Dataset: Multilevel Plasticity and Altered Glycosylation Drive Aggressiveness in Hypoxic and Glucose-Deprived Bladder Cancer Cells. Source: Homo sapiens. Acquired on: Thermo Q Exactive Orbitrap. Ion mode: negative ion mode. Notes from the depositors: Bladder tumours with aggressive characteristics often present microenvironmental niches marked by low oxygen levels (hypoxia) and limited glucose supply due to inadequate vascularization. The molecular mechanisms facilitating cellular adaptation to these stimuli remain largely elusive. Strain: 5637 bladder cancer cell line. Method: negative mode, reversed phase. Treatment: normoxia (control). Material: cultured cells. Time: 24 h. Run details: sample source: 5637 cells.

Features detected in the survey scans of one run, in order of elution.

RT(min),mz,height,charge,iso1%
0.26,288.8071,6.8e4,-,-
0.28,245.9511,9.7e4,-,-
0.28,242.9084,7.3e4,-,-
0.28,136.8715,5.7e4,-,-
0.30,358.9736,8.0e4,-,-
0.30,165.0405,8.0e4,-,-
0.30,190.9354,7.6e4,-,-
0.30,174.8649,7.1e4,-,-
0.30,166.8914,6.7e4,-,-
0.30,341.8191,6.5e4,-,-
0.30,134.8744,5.8e4,-,-
0.33,178.9841,1.4e5,-,-
0.33,154.9737,9.5e4,-,-
0.33,202.0090,5.9e4,-,-
0.33,305.9102,5.8e4,-,-
0.35,372.9894,6.5e4,-,-
0.35,184.8765,6.5e4,-,-
0.35,297.9317,6.0e4,-,-
0.35,118.9654,5.2e4,-,-
0.37,174.9636,7.0e4,-,-
0.37,207.9411,5.4e4,-,-
0.37,301.8628,5.1e4,-,-
0.39,396.8392,1.0e5,-,-
0.41,82.9530,7.9e4,-,-
0.41,178.9121,5.4e4,-,-
0.44,370.8700,2.9e5,-,-
0.44,218.9638,8.4e4,-,-
0.44,175.9513,6.7e4,-,-
0.44,137.0350,6.5e4,-,-
0.44,283.8525,5.3e4,-,-
0.46,140.9855,3.3e5,-,-
0.46,190.8583,6.3e4,-,-
0.46,150.9887,6.1e4,-,-
0.46,207.9407,5.4e4,-,-
0.48,241.8945,1.0e5,-,-
0.48,483.8082,8.5e4,-,-
0.48,310.8732,7.4e4,-,-
0.48,271.8880,6.5e4,-,-
0.48,296.8646,5.9e4,-,-
0.50,311.8341,1.9e5,-,-
0.52,179.9218,6.9e4,-,-
0.52,168.9313,6.3e4,-,-
0.52,162.9824,6.0e4,-,-
0.52,252.9041,5.6e4,-,-
0.55,257.9201,5.6e4,-,-
0.57,318.7993,7.1e4,-,-
0.57,526.7488,6.9e4,-,-
0.57,379.8216,5.8e4,-,-
0.57,435.8210,5.7e4,-,-
0.59,257.9018,2.1e5,-,-
0.59,208.9315,8.6e4,-,-
0.61,424.8191,7.0e4,-,-
0.63,293.9052,4.2e5,-,-
0.63,421.8389,2.1e5,-,-
0.63,434.8683,2.0e5,-,-
0.63,310.8952,1.8e5,-,-
0.63,255.8229,1.3e5,-,-
0.63,393.8429,1.1e5,-,-
0.63,353.8963,9.5e4,-,-
0.63,120.8980,6.4e4,-,-
0.66,114.9879,6.1e5,-,-
0.66,172.8298,5.5e5,-,-
0.66,274.9574,4.3e5,-,-
0.66,244.9646,4.1e5,-,-
0.66,232.8591,3.9e5,-,-
0.66,321.8996,3.9e5,-,-
0.66,150.9464,3.8e5,-,-
0.66,208.9611,3.6e5,-,-
0.66,292.8978,3.6e5,-,-
0.66,305.9276,3.5e5,-,-
0.66,265.8783,3.0e5,-,-
0.66,354.8926,2.9e5,-,-
0.66,219.8457,2.7e5,-,-
0.66,303.9130,2.7e5,-,-
0.66,242.8880,2.7e5,-,-
0.66,338.8900,2.5e5,-,-
0.66,234.8562,2.4e5,-,-
0.66,265.8518,2.4e5,-,-
0.66,294.8803,2.2e5,-,-
0.66,266.8860,2.2e5,-,-
0.66,221.8427,1.7e5,-,-
0.66,267.8490,1.6e5,-,-
0.66,320.9023,1.5e5,-,-
0.66,257.8200,1.3e5,-,-
0.66,259.8788,1.2e5,-,-
0.66,278.9440,1.1e5,-,-
0.66,392.8348,8.8e4,-,-
0.66,244.8851,8.3e4,-,-
0.66,246.8648,7.7e4,-,-
0.66,489.8271,7.0e4,-,-
0.66,247.8855,6.3e4,-,-
0.66,185.8781,6.0e4,-,-
0.68,154.9324,8.9e4,-,-
0.70,180.9814,5.0e5,-,-
0.70,247.9244,3.0e5,-,-
0.70,343.8948,2.6e5,-,-
0.70,275.9182,1.3e5,-,-
0.72,164.9471,4.8e5,-,-
0.72,325.9076,3.8e5,-,-
0.72,122.9861,3.8e5,-,-
0.72,131.0818,3.4e5,-,-
0.72,309.0803,3.4e5,-,-
0.72,326.9510,2.8e5,-,-
0.75,322.9053,4.9e5,-,-
0.75,222.0499,4.3e5,-,-
0.75,342.8781,2.5e5,-,-
0.75,445.0556,2.4e5,-,-
0.75,270.8917,2.3e5,-,-
0.81,114.0187,5.5e5,-,-
0.81,136.8625,3.3e5,-,-
0.83,286.9713,6.3e5,-,-
0.83,286.8202,6.3e5,-,-
0.83,377.0868,5.4e5,-,-
0.83,172.8990,5.3e5,-,-
0.83,197.7789,5.3e5,-,-
0.83,300.0498,5.3e5,-,-
0.83,457.9546,5.2e5,-,-
0.83,399.9956,4.8e5,-,-
0.83,230.8582,4.8e5,-,-
0.83,199.8145,4.6e5,-,-
0.83,350.8178,4.6e5,-,-
0.83,216.8812,4.3e5,-,-
0.83,199.7971,4.2e5,-,-
0.83,195.7822,4.2e5,-,-
0.83,195.8394,4.1e5,-,-
0.83,236.8662,4.1e5,-,-
0.83,363.9263,4.0e5,-,-
0.83,287.0518,3.7e5,-,-
0.83,273.9718,3.6e5,-,-
0.83,195.7394,3.6e5,-,-
0.83,406.7797,3.5e5,-,-
0.83,197.7954,3.5e5,-,-
0.83,385.9648,3.4e5,-,-
0.83,138.9139,3.4e5,-,-
0.83,281.9796,2.7e5,-,-
0.83,333.0604,2.7e5,-,-
0.83,248.8641,2.7e5,-,-
0.83,435.9723,2.4e5,-,-
0.83,259.9407,2.3e5,-,-
0.83,160.8194,2.3e5,-,-
0.83,199.7750,2.3e5,-,-
0.83,199.7291,2.1e5,-,-
0.83,211.0013,2.1e5,-,-
0.83,154.0270,1.9e5,-,-
0.84,394.8472,6.0e5,-,-
0.84,221.9845,5.5e5,-,-
0.84,782.0630,4.9e5,-,-
0.84,197.7353,4.7e5,-,-
0.84,613.1416,4.3e5,-,-
0.84,289.0338,4.1e5,-,-
0.84,261.8059,4.0e5,-,-
0.84,256.8773,3.9e5,-,-
0.84,245.0436,3.7e5,-,-
0.84,497.9730,3.2e5,-,-
0.84,230.0076,3.2e5,-,-
0.84,341.9441,3.1e5,-,-
0.84,410.8216,3.0e5,-,-
0.84,203.0674,2.9e5,-,-
0.84,343.9958,2.5e5,-,-
0.84,197.7910,2.2e5,-,-
0.84,473.9278,2.1e5,-,-
0.84,363.9829,2.1e5,-,-
0.84,195.7947,1.6e5,-,-
0.84,197.8273,1.3e5,-,-
0.86,523.9751,4.3e5,-,-
0.86,167.0212,4.1e5,-,-
0.86,461.9747,3.9e5,-,-
0.86,132.0123,3.2e5,-,-
0.86,382.9850,2.4e5,-,-
0.86,406.0769,1.4e5,-,-
0.88,221.8346,6.3e5,-,-
0.88,378.0137,5.3e5,-,-
0.88,440.0226,4.1e5,-,-
0.88,223.8316,4.0e5,-,-
0.88,192.9699,2.8e5,-,-
0.88,218.0672,2.7e5,-,-
0.88,221.9028,2.4e5,-,-
0.88,129.0185,2.3e5,-,-
0.88,395.9735,2.1e5,-,-
0.88,71.0126,2.0e5,-,-
0.88,446.0216,1.7e5,-,-
0.88,321.8094,1.6e5,-,-
0.88,493.9500,1.5e5,-,-
0.88,533.9299,1.2e5,-,-
0.90,352.8620,5.4e5,-,-
0.90,326.9898,5.4e5,-,-
0.90,319.0444,3.8e5,-,-
0.90,348.9715,3.6e5,-,-
0.90,158.9196,3.4e5,-,-
0.90,246.8486,3.2e5,-,-
0.90,174.9147,3.0e5,-,-
0.90,160.9166,2.9e5,-,-
0.90,456.8486,2.4e5,-,-
0.90,319.8119,2.4e5,-,-
0.90,264.8293,2.3e5,-,-
0.90,202.9096,2.1e5,-,-
0.90,158.9248,1.2e5,-,-
0.93,268.8710,5.4e5,-,-
0.93,434.8660,4.4e5,-,-
0.93,200.9214,4.0e5,-,-
0.93,292.9243,3.7e5,-,-
0.93,96.9716,3.6e5,-,-
0.93,148.8631,3.6e5,-,-
0.93,192.8811,3.5e5,-,-
0.93,252.9057,3.4e5,-,-
0.93,230.0154,3.3e5,-,-
0.93,197.8365,3.3e5,-,-
0.93,330.8804,3.2e5,-,-
0.93,130.9245,3.0e5,-,-
0.93,130.8885,3.0e5,-,-
0.93,166.9691,2.9e5,-,-
0.93,197.7751,2.8e5,-,-
0.93,228.8522,2.7e5,-,-
0.93,128.8913,2.6e5,-,-
0.93,328.8265,2.6e5,-,-
0.93,344.7992,2.5e5,-,-
0.93,404.8029,2.5e5,-,-
0.93,96.9941,2.4e5,-,-
0.93,223.8428,2.3e5,-,-
0.93,260.9257,2.3e5,-,-
0.93,280.8019,2.1e5,-,-
0.93,168.9902,2.1e5,-,-
0.93,270.8680,2.0e5,-,-
0.93,230.8494,2.0e5,-,-
0.93,190.8924,1.9e5,-,-
0.93,132.9216,1.8e5,-,-
0.93,226.8366,1.8e5,-,-
0.93,246.9366,1.7e5,-,-
0.93,210.8641,1.6e5,-,-
0.93,402.7586,1.6e5,-,-
0.93,400.7613,1.5e5,-,-
0.93,196.9508,1.2e5,-,-
0.95,286.8404,4.3e5,-,-
0.95,98.9728,4.0e5,-,-
0.95,160.8362,3.9e5,-,-
0.95,342.8024,3.9e5,-,-
0.95,412.8835,3.6e5,-,-
0.95,326.8297,3.4e5,-,-
0.95,142.9744,3.4e5,-,-
0.95,221.8457,3.1e5,-,-
0.95,266.8263,2.8e5,-,-
0.95,306.8254,2.5e5,-,-
0.95,162.8608,2.3e5,-,-
0.95,160.8636,2.2e5,-,-
0.95,475.9907,2.2e5,-,-
0.95,192.8895,2.1e5,-,-
0.95,388.8309,2.1e5,-,-
0.95,283.8463,1.9e5,-,-
0.95,282.7990,1.8e5,-,-
0.95,170.8927,1.7e5,-,-
0.95,252.8932,1.7e5,-,-
0.95,290.8526,1.4e5,-,-
0.95,138.9537,1.4e5,-,-
0.95,145.0501,1.4e5,-,-
0.95,334.8930,1.2e5,-,-
0.95,726.0347,1.2e5,-,-
0.97,314.8969,5.6e5,-,-
0.97,336.8789,5.4e5,-,-
0.97,274.8786,4.4e5,-,-
0.97,197.8185,4.1e5,-,-
0.97,290.9685,3.0e5,-,-
0.97,330.8713,2.9e5,-,-
0.97,232.8934,2.7e5,-,-
0.97,208.9737,2.2e5,-,-
0.97,330.8618,1.7e5,-,-
0.97,130.9566,1.4e5,-,-
0.97,352.8524,1.4e5,-,-
0.97,434.8537,1.2e5,-,-
0.99,98.9549,6.3e5,-,-
0.99,208.9834,4.0e5,-,-
0.99,284.8340,3.7e5,-,-
0.99,130.0866,3.1e5,-,-
0.99,116.0708,2.3e5,-,-
0.99,280.0272,2.2e5,-,-
0.99,210.9595,2.0e5,-,-
0.99,198.9081,1.6e5,-,-
0.99,244.8153,1.3e5,-,-
0.99,268.8618,1.3e5,-,-
0.99,296.8604,1.2e5,-,-
0.99,98.9633,1.2e5,-,-
0.99,114.0552,1.2e5,-,-
0.99,234.8598,1.2e5,-,-
0.99,286.8309,1.2e5,-,-
0.99,252.9642,1.1e5,-,-
0.99,228.8429,1.1e5,-,-
0.99,218.9049,9.4e4,-,-
1.01,186.8561,5.0e5,-,-
1.01,156.9154,3.5e5,-,-
1.01,148.9795,3.3e5,-,-
1.01,214.8971,2.5e5,-,-
1.01,306.8161,2.4e5,-,-
1.01,302.5345,2.2e5,-,-
1.01,188.8532,1.7e5,-,-
1.01,290.8436,1.4e5,-,-
1.01,302.7841,1.3e5,-,-
1.01,115.0755,1.2e5,-,-
1.01,185.8687,1.1e5,-,-
1.01,238.9014,1.1e5,-,-
1.03,174.9466,3.5e5,-,-
1.03,164.9472,2.4e5,-,-
1.03,160.7884,2.2e5,-,-
1.03,155.0263,1.8e5,-,-
1.03,176.9002,1.2e5,-,-
1.03,212.8777,1.0e5,-,-
1.03,358.9736,1.0e5,-,-
1.05,154.8979,6.0e5,-,-
1.05,121.9432,3.8e5,-,-
1.05,181.9470,3.8e5,-,-
1.05,253.8275,2.5e5,-,-
1.05,181.9377,2.1e5,-,-
1.05,218.8957,1.6e5,-,-
1.05,261.8139,1.6e5,-,-
1.05,244.8249,1.3e5,-,-
1.05,156.9390,1.1e5,-,-
1.05,221.9263,9.1e4,-,-
1.05,260.8167,7.0e4,-,-
1.07,140.9534,3.3e5,-,-
1.07,195.8199,2.6e5,-,-
1.07,256.8227,2.5e5,-,-
1.07,258.8197,2.4e5,-,-
1.07,251.8640,1.8e5,-,-
1.07,138.9203,1.6e5,-,-
1.07,246.8218,9.3e4,-,-
1.07,173.8852,7.7e4,-,-
1.07,226.0652,7.6e4,-,-
1.09,197.8004,3.3e5,-,-
1.09,221.8256,1.2e5,-,-
1.09,195.8866,1.2e5,-,-
1.09,171.8886,1.1e5,-,-
1.09,142.9506,9.9e4,-,-
1.09,162.8957,9.0e4,-,-
1.09,223.8223,8.1e4,-,-
1.09,152.0349,8.1e4,-,-
1.09,341.7943,7.7e4,-,-
1.09,144.1105,6.4e4,-,-
1.12,156.8950,3.8e5,-,-
1.12,104.9529,3.2e5,-,-
1.12,170.9459,2.2e5,-,-
1.12,303.9221,1.6e5,-,-
1.12,168.8752,1.2e5,-,-
1.12,238.8811,1.2e5,-,-
1.12,339.8986,1.1e5,-,-
1.12,222.9159,1.0e5,-,-
1.12,175.8494,9.2e4,-,-
1.12,229.0680,8.5e4,-,-
1.12,305.8181,7.9e4,-,-
1.12,186.9295,6.8e4,-,-
1.14,181.8386,4.4e5,-,-
1.14,165.8435,3.9e5,-,-
1.14,191.8675,2.4e5,-,-
1.14,216.8990,2.3e5,1,26
1.14,254.8538,2.0e5,-,-
1.14,169.8737,2.0e5,-,-
1.14,171.8708,1.7e5,-,-
1.14,253.8617,1.2e5,-,-
1.14,222.8503,1.1e5,-,-
1.14,120.8980,9.9e4,-,-
1.14,232.9446,8.7e4,-,-
1.14,305.9189,8.7e4,-,-
1.14,155.8673,8.3e4,-,-
1.14,322.8417,8.2e4,-,-
1.14,123.8770,8.1e4,-,-
1.14,135.0445,8.0e4,-,-
1.14,142.8753,7.7e4,-,-
1.14,180.9306,6.8e4,-,-
1.16,231.8637,4.3e5,-,-
1.16,211.8311,3.6e5,-,-
1.16,143.8831,2.6e5,-,-
1.16,195.8210,2.0e5,-,-
1.16,208.8369,2.0e5,-,-
1.16,160.8494,1.7e5,-,-
1.16,185.8781,1.4e5,-,-
1.16,213.8732,1.3e5,-,-
1.16,198.8883,9.4e4,-,-
1.16,195.8976,8.3e4,-,-
1.16,171.9040,7.3e4,-,-
1.16,317.8315,6.7e4,-,-
1.16,210.8342,5.6e4,-,-
1.18,265.8518,5.0e5,-,-
1.18,267.8489,3.4e5,-,-
1.18,206.8396,2.1e5,-,-
1.18,312.7398,1.5e5,-,-
1.18,233.8607,1.4e5,-,-
1.18,309.8804,1.3e5,-,-
1.18,314.7367,1.3e5,-,-
1.18,196.9437,1.1e5,-,-
1.18,153.9120,1.1e5,-,-
1.18,203.8686,1.1e5,-,-
1.18,299.8515,9.9e4,-,-
1.18,124.8849,9.4e4,-,-
1.18,136.9317,9.0e4,-,-
1.18,180.9122,7.5e4,-,-
1.18,231.8548,7.0e4,-,-
1.18,247.9244,6.9e4,-,-
1.20,221.8427,4.7e5,-,-
1.20,213.8970,2.9e5,-,-
1.20,179.9026,2.6e5,-,-
1.20,212.9387,1.9e5,-,-
1.20,145.8803,1.7e5,-,-
1.20,281.8557,1.3e5,-,-
